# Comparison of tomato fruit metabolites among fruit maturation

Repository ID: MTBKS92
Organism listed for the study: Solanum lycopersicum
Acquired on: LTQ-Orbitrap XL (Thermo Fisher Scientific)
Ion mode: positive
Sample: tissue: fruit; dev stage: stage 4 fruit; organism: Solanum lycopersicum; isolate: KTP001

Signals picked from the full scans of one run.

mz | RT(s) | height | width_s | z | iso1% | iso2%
327.062 | 4277 | 3.9e4 | 57 | - | - | -
327.056 | 4281 | 3.7e4 | 40 | - | - | -
786.601 | 4283 | 3.9e4 | 177 | - | - | -
628.195 | 4285 | 8.1e4 | 17 | 1 | 33 | 26
199.166 | 4290 | 5.7e4 | 10 | - | - | -
535.271 | 4292 | 3.8e4 | 13 | - | - | -
578.090 | 4298 | 3.5e4 | 17 | - | - | -
199.161 | 4302 | 5.5e4 | 21 | - | - | -
327.072 | 4304 | 4.3e4 | 17 | - | - | -
540.612 | 4311 | 6.0e4 | 29 | 3 | 94 | -
534.937 | 4311 | 4.8e4 | 42 | - | - | -
235.176 | 4313 | 9.6e4 | 17 | - | - | -
756.554 | 4315 | 5.2e4 | 88 | 1 | 41 | -
327.080 | 4315 | 4.2e4 | 8 | - | - | -
199.159 | 4317 | 5.5e4 | 15 | - | - | -
130.050 | 4321 | 3.5e5 | 52 | - | - | -
235.173 | 4325 | 4.7e4 | 42 | - | - | -
327.067 | 4325 | 3.9e4 | 34 | - | - | -
235.185 | 4334 | 8.2e4 | 50 | - | - | -
230.102 | 4338 | 2.4e5 | 386 | - | - | -
742.538 | 4340 | 5.8e4 | 71 | - | - | -
235.190 | 4340 | 4.1e4 | 23 | - | - | -
102.055 | 4340 | 3.6e4 | 40 | - | - | -
578.120 | 4342 | 3.7e4 | 23 | - | - | -
327.073 | 4342 | 3.6e4 | 15 | - | - | -
238.071 | 4350 | 1.1e5 | 2279 | - | - | -
235.175 | 4350 | 7.0e4 | 60 | - | - | -
696.541 | 4356 | 1.4e5 | 19 | 1 | 47 | 8
235.171 | 4356 | 3.6e4 | 14 | - | - | -
327.056 | 4359 | 5.2e4 | 17 | - | - | -
199.156 | 4371 | 5.6e4 | 29 | - | - | -
195.088 | 4375 | 6.6e4 | 47 | - | - | -
130.050 | 4377 | 3.2e5 | 107 | - | - | -
956.631 | 4377 | 8.4e4 | 15 | 1 | 56 | 19
615.493 | 4377 | 5.5e4 | 35 | 1 | 40 | -
327.073 | 4379 | 4.5e4 | 19 | - | - | -
199.150 | 4383 | 4.5e4 | 8 | - | - | -
327.081 | 4385 | 4.3e4 | 15 | - | - | -
199.152 | 4387 | 5.4e4 | 43 | - | - | -
327.068 | 4387 | 4.5e4 | 10 | - | - | -
